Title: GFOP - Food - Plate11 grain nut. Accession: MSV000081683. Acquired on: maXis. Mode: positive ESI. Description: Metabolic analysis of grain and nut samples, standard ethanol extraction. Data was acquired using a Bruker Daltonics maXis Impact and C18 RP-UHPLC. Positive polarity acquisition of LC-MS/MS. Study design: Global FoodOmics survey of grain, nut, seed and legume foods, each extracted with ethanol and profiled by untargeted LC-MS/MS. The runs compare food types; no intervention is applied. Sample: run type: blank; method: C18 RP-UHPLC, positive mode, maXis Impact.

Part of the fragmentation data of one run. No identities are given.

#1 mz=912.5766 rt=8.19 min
104.106 -- 24
184.070 -- 5
282.280 -- 5
320.065 -- 14
321.065 -- 5
338.076 -- 100
339.080 -- 16
650.651 -- 4
912.574 -- 55

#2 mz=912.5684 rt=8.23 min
104.106 -- 15
105.109 -- 3
184.072 -- 12
240.100 -- 5
320.063 -- 15
338.077 -- 100
339.080 -- 7
340.082 -- 6
912.574 -- 37

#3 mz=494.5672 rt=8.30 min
251.046 -- 5
307.109 -- 22
363.172 -- 26
419.239 -- 8
441.220 -- 15
494.566 -- 100

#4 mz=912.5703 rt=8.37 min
104.106 -- 19
184.071 -- 7
240.100 -- 4
258.108 -- 3
320.068 -- 18
321.071 -- 3
338.077 -- 100
339.079 -- 11
912.572 -- 55

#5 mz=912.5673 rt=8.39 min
104.108 -- 20
184.073 -- 5
240.099 -- 6
258.111 -- 4
320.065 -- 15
338.076 -- 100
339.078 -- 9
575.517 -- 3
912.574 -- 34

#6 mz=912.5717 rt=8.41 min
104.106 -- 31
105.112 -- 3
184.070 -- 6
240.097 -- 3
258.116 -- 5
320.062 -- 12
338.076 -- 100
339.078 -- 10
650.642 -- 5
912.570 -- 54

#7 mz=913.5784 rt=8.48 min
86.097 -- 4
104.107 -- 18
184.074 -- 11
320.064 -- 16
338.077 -- 100
339.076 -- 5
340.081 -- 3
650.643 -- 4
909.565 -- 5
910.578 -- 4
911.568 -- 4
913.576 -- 22

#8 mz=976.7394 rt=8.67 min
282.279 -- 31
283.281 -- 10
304.263 -- 100
305.265 -- 16
306.280 -- 68
307.281 -- 17
308.293 -- 8
573.486 -- 29
574.493 -- 11
575.508 -- 58
576.511 -- 19
577.515 -- 8
597.483 -- 9
599.502 -- 4
601.510 -- 6
976.734 -- 3

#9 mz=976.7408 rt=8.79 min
239.235 -- 4
282.280 -- 32
283.282 -- 7
304.263 -- 100
305.269 -- 30
306.279 -- 84
307.284 -- 25
308.289 -- 7
573.490 -- 40
574.493 -- 11
575.503 -- 68
576.508 -- 20
577.521 -- 9
578.520 -- 3
597.488 -- 15
598.496 -- 7
601.521 -- 5

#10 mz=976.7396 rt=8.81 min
123.118 -- 4
282.280 -- 39
283.284 -- 8
304.263 -- 100
305.268 -- 17
306.280 -- 89
307.280 -- 14
308.292 -- 8
573.487 -- 40
574.492 -- 19
575.506 -- 69
576.507 -- 26
577.515 -- 11
597.491 -- 15
598.495 -- 4
601.520 -- 6
602.518 -- 4

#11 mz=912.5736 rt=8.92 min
104.108 -- 37
184.076 -- 8
240.101 -- 4
258.107 -- 4
320.067 -- 16
338.076 -- 100
339.081 -- 10
650.648 -- 5
651.631 -- 3
912.573 -- 46

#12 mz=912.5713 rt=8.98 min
104.109 -- 22
184.073 -- 9
240.102 -- 3
258.112 -- 3
320.069 -- 14
338.078 -- 100
339.079 -- 13
650.645 -- 4
912.570 -- 40

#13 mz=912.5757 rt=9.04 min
104.107 -- 26
184.075 -- 12
240.097 -- 3
258.105 -- 4
305.983 -- 6
320.062 -- 13
338.078 -- 100
339.083 -- 9
650.648 -- 7
651.645 -- 6
909.529 -- 3
912.573 -- 44

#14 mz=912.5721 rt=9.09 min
104.106 -- 24
184.073 -- 5
258.111 -- 5
300.287 -- 4
305.981 -- 6
320.063 -- 11
338.077 -- 100
339.078 -- 14
650.637 -- 6
651.645 -- 4
909.572 -- 5
912.572 -- 50

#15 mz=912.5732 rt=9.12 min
104.108 -- 25
184.073 -- 10
240.095 -- 4
258.113 -- 6
320.065 -- 15
338.077 -- 100
339.087 -- 5
650.654 -- 6
651.652 -- 7
909.507 -- 3
909.581 -- 4
912.575 -- 38

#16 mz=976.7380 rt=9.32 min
121.101 -- 2
135.117 -- 1
239.238 -- 4
263.238 -- 2
282.279 -- 43
283.281 -- 6
304.264 -- 100
305.267 -- 24
306.218 -- 2
306.279 -- 92
307.281 -- 19
308.293 -- 7
573.488 -- 39
574.443 -- 1
574.492 -- 11
575.504 -- 55
576.506 -- 28
577.521 -- 5
578.514 -- 2
597.487 -- 13
598.479 -- 5
599.495 -- 2
601.522 -- 2
602.528 -- 1

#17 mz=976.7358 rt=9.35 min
123.120 -- 2
147.122 -- 2
239.237 -- 3
263.232 -- 2
282.279 -- 34
283.281 -- 6
284.283 -- 1
304.264 -- 100
305.266 -- 23
306.278 -- 81
307.284 -- 14
308.291 -- 6
573.487 -- 34
574.489 -- 13
575.504 -- 56
576.506 -- 21
577.508 -- 5
578.521 -- 1
597.488 -- 14
598.495 -- 5
599.502 -- 3
600.499 -- 1
601.513 -- 3
673.597 -- 1

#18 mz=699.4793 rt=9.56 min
81.071 -- 5
109.102 -- 8
155.010 -- 10
245.225 -- 7
247.241 -- 5
263.237 -- 10
264.243 -- 9
337.274 -- 15
339.288 -- 6
384.332 -- 6
401.347 -- 8
577.520 -- 9
599.503 -- 65
600.507 -- 27
601.517 -- 36
602.519 -- 18
603.533 -- 32
604.533 -- 11
605.544 -- 7
699.474 -- 100

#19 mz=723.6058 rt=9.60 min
120.965 -- 1
184.076 -- 1
551.503 -- 1
623.480 -- 1
721.470 -- 1
723.603 -- 100

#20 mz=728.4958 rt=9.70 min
184.071 -- 13
605.547 -- 6
629.477 -- 5
728.497 -- 100

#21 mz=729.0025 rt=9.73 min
184.073 -- 10
331.206 -- 4
631.496 -- 5
727.487 -- 7
728.998 -- 100

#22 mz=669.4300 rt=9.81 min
245.230 -- 5
263.239 -- 4
573.494 -- 5
575.503 -- 25
576.522 -- 6
622.020 -- 4
646.421 -- 8
646.928 -- 11
667.410 -- 19
669.431 -- 100

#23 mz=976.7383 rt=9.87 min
109.101 -- 1
123.118 -- 2
163.148 -- 1
184.074 -- 1
221.228 -- 1
239.238 -- 3
263.240 -- 3
282.280 -- 34
283.282 -- 4
304.208 -- 2
304.263 -- 100
305.269 -- 20
306.279 -- 84
307.283 -- 21
308.290 -- 4
573.487 -- 36
574.495 -- 13
575.503 -- 68
576.431 -- 1
576.506 -- 29
577.456 -- 1
577.514 -- 6
597.493 -- 12
598.485 -- 6
599.500 -- 3
600.517 -- 1
601.518 -- 2
808.595 -- 1

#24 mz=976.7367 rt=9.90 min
95.085 -- 1
107.083 -- 1
109.099 -- 2
175.149 -- 1
239.236 -- 3
245.229 -- 2
282.280 -- 34
283.282 -- 5
304.263 -- 100
305.267 -- 22
306.279 -- 76
307.283 -- 17
308.291 -- 3
573.354 -- 1
573.487 -- 34
574.437 -- 1
574.488 -- 15
575.409 -- 1
575.503 -- 62
576.509 -- 29
577.516 -- 8
578.510 -- 2
597.487 -- 13
598.493 -- 5
599.498 -- 2
601.517 -- 2
673.611 -- 1
808.577 -- 1

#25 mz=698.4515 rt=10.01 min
95.086 -- 4
120.966 -- 7
121.100 -- 5
123.113 -- 4
135.116 -- 3
155.011 -- 9
161.130 -- 5
165.162 -- 6
245.226 -- 8
247.241 -- 4
263.238 -- 11
265.252 -- 9
337.271 -- 12
575.506 -- 6
577.517 -- 8
578.524 -- 4
597.485 -- 10
598.482 -- 6
599.449 -- 5
599.503 -- 48
600.507 -- 28
601.518 -- 29
602.535 -- 10
603.535 -- 24
604.533 -- 7
675.438 -- 8
695.458 -- 4
698.449 -- 100

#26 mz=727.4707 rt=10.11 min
87.043 -- 4
184.073 -- 18
206.137 -- 3
417.247 -- 4
604.540 -- 3
627.459 -- 5
627.529 -- 3
631.488 -- 3
633.568 -- 3
704.458 -- 4
704.977 -- 3
725.452 -- 3
727.469 -- 100

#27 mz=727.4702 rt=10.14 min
184.074 -- 17
185.076 -- 2
200.120 -- 2
359.200 -- 2
475.290 -- 3
533.325 -- 2
603.539 -- 3
604.537 -- 5
626.513 -- 3
627.473 -- 3
628.466 -- 2
629.497 -- 2
631.496 -- 4
631.572 -- 3
704.459 -- 4
704.980 -- 5
705.470 -- 3
724.503 -- 2
725.439 -- 3
727.471 -- 100

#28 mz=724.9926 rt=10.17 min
120.969 -- 30
184.074 -- 55
601.516 -- 43
603.520 -- 52
604.537 -- 45
625.524 -- 100
704.466 -- 43
721.476 -- 26

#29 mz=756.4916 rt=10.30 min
124.999 -- 2
184.073 -- 100
185.076 -- 4
756.493 -- 12

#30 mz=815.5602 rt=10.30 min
175.135 -- 1
184.073 -- 100
185.076 -- 6
337.102 -- 2
389.253 -- 2
563.379 -- 1
629.537 -- 1
631.568 -- 3
632.562 -- 2
671.596 -- 2
673.615 -- 2
674.609 -- 1
675.628 -- 1
812.620 -- 3
813.622 -- 3
815.560 -- 44

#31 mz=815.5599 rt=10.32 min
86.097 -- 1
117.091 -- 1
125.001 -- 1
184.021 -- 1
184.073 -- 100
185.076 -- 6
186.122 -- 1
337.104 -- 3
505.330 -- 2
563.376 -- 1
621.416 -- 2
631.566 -- 2
632.571 -- 1
671.594 -- 2
672.599 -- 1
673.615 -- 2
675.634 -- 1
737.492 -- 1
795.552 -- 1
812.619 -- 4
813.615 -- 3
815.560 -- 62

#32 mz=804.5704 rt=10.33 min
99.080 -- 8
117.092 -- 14
146.983 -- 7
175.132 -- 14
184.074 -- 100
185.077 -- 13
186.124 -- 7
215.146 -- 7
233.176 -- 10
371.242 -- 5
387.241 -- 5
389.258 -- 16
445.281 -- 5
447.293 -- 16
448.297 -- 7
505.336 -- 18
506.338 -- 5
561.357 -- 5
563.372 -- 14
564.385 -- 6
621.414 -- 11
625.514 -- 11
661.616 -- 9
679.457 -- 12
737.500 -- 11
749.513 -- 8
801.622 -- 17
802.624 -- 6

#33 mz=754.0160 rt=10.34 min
184.032 -- 4
184.073 -- 100
417.252 -- 3
578.518 -- 4
591.375 -- 4
653.488 -- 3
733.498 -- 4
733.993 -- 3

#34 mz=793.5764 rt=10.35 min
87.045 -- 6
99.080 -- 7
108.086 -- 8
115.076 -- 6
117.091 -- 11
118.094 -- 4
137.106 -- 5
157.121 -- 7
175.132 -- 13
184.074 -- 100
185.077 -- 7
195.005 -- 10
657.583 -- 12
790.610 -- 6
791.629 -- 5

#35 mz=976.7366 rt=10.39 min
121.101 -- 3
123.119 -- 2
146.981 -- 2
239.237 -- 3
263.236 -- 2
282.279 -- 36
283.284 -- 10
304.263 -- 100
305.267 -- 25
306.280 -- 89
307.284 -- 19
308.294 -- 4
573.489 -- 40
574.492 -- 18
575.504 -- 75
576.508 -- 27
577.513 -- 4
578.517 -- 3
597.490 -- 12
598.494 -- 7
599.500 -- 3
600.505 -- 2
601.525 -- 3
673.608 -- 2
808.577 -- 3

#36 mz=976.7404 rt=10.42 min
109.099 -- 2
239.238 -- 4
263.239 -- 4
282.280 -- 28
283.278 -- 4
304.264 -- 100
305.267 -- 22
306.279 -- 77
307.247 -- 1
307.283 -- 11
308.292 -- 5
573.489 -- 28
574.493 -- 16
575.350 -- 2
575.505 -- 69
576.507 -- 26
577.518 -- 7
597.487 -- 15
598.492 -- 6
599.506 -- 2
601.520 -- 3
602.532 -- 2
808.590 -- 2

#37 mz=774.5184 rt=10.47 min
87.044 -- 3
117.088 -- 4
157.121 -- 3
175.135 -- 4
184.074 -- 100
185.076 -- 11
195.002 -- 8
417.250 -- 4
533.326 -- 5
591.371 -- 3
603.529 -- 6
631.563 -- 10
632.572 -- 4
649.424 -- 4
707.467 -- 3
765.504 -- 3
771.508 -- 4
772.585 -- 3

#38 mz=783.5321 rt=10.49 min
125.001 -- 1
146.981 -- 2
184.073 -- 100
185.075 -- 4
599.498 -- 2

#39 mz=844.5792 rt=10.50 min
146.980 -- 2
184.073 -- 58
185.076 -- 4
186.125 -- 4
244.174 -- 3
282.281 -- 5
447.302 -- 4
467.374 -- 2
505.339 -- 3
621.419 -- 2
657.584 -- 5
658.589 -- 5
659.598 -- 2
796.556 -- 2
842.671 -- 8
844.582 -- 100

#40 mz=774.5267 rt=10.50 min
87.043 -- 6
124.996 -- 3
184.073 -- 100
185.079 -- 5
195.003 -- 10
200.122 -- 4
359.199 -- 3
591.376 -- 3
631.564 -- 15
632.577 -- 8
649.419 -- 4
771.501 -- 3

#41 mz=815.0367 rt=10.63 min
87.043 -- 2
157.123 -- 1
175.134 -- 1
184.073 -- 61
185.077 -- 3
359.205 -- 3
417.247 -- 2
475.290 -- 2
533.328 -- 3
534.328 -- 2
591.373 -- 3
631.562 -- 2
649.409 -- 2
671.591 -- 3
673.616 -- 2
707.462 -- 2
765.503 -- 1
791.519 -- 3
792.033 -- 1
812.566 -- 2
812.626 -- 3
815.038 -- 100

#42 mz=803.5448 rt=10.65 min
184.073 -- 100
185.077 -- 8
341.191 -- 4
417.250 -- 6
475.283 -- 12
533.332 -- 6
591.364 -- 6
603.537 -- 4
625.513 -- 5
661.605 -- 5
662.626 -- 4
707.464 -- 4
800.493 -- 11
800.612 -- 18
801.478 -- 5
801.638 -- 8

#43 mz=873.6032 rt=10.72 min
117.092 -- 4
186.122 -- 3
447.295 -- 4
505.336 -- 4
785.514 -- 3
873.602 -- 100

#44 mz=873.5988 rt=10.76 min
117.091 -- 3
157.104 -- 2
186.122 -- 2
389.244 -- 2
447.297 -- 1
487.326 -- 1
505.339 -- 2
621.415 -- 3
679.465 -- 2
737.507 -- 2
795.547 -- 3
871.557 -- 2
873.600 -- 100

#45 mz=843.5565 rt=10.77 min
87.046 -- 3
184.073 -- 30
185.073 -- 2
200.122 -- 2
417.244 -- 3
475.290 -- 3
533.326 -- 3
591.382 -- 2
649.403 -- 3
657.579 -- 2
707.452 -- 2
765.502 -- 2
820.557 -- 2
821.553 -- 1
841.582 -- 2
843.555 -- 100

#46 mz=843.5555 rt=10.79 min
184.073 -- 24
185.077 -- 1
200.124 -- 1
341.199 -- 1
359.205 -- 2
417.243 -- 1
418.256 -- 1
475.286 -- 4
533.332 -- 3
591.364 -- 1
649.420 -- 2
650.416 -- 1
657.591 -- 1
707.456 -- 2
708.472 -- 1
765.498 -- 2
820.546 -- 2
821.045 -- 2
823.539 -- 1
841.073 -- 1
841.582 -- 2
843.555 -- 100

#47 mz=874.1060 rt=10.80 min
157.100 -- 2
184.073 -- 2
186.121 -- 4
389.249 -- 3
447.293 -- 3
505.340 -- 3
563.374 -- 2
621.418 -- 3
679.461 -- 2
737.487 -- 2
853.582 -- 2
872.587 -- 9
874.104 -- 100

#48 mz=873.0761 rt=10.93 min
87.044 -- 2
157.122 -- 2
319.217 -- 2
417.248 -- 3
475.285 -- 3
533.326 -- 4
591.363 -- 2
592.370 -- 2
649.415 -- 1
650.414 -- 3
707.421 -- 2
765.494 -- 3
766.505 -- 2
823.545 -- 2
870.601 -- 2
873.077 -- 100

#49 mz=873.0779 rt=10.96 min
81.034 -- 1
87.043 -- 2
99.083 -- 1
157.125 -- 1
200.125 -- 3
203.127 -- 1
233.170 -- 1
282.279 -- 1
417.245 -- 1
418.250 -- 1
475.289 -- 2
476.295 -- 2
533.339 -- 2
534.329 -- 1
591.370 -- 3
592.376 -- 2
649.415 -- 1
707.456 -- 3
708.460 -- 1
765.492 -- 2
766.502 -- 1
823.535 -- 1
849.566 -- 1
850.063 -- 1
870.600 -- 1
873.078 -- 100

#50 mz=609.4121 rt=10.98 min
280.259 -- 5
310.315 -- 7
389.255 -- 7
400.256 -- 5
609.412 -- 100

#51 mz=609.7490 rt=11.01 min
308.299 -- 5
310.308 -- 10
609.747 -- 100
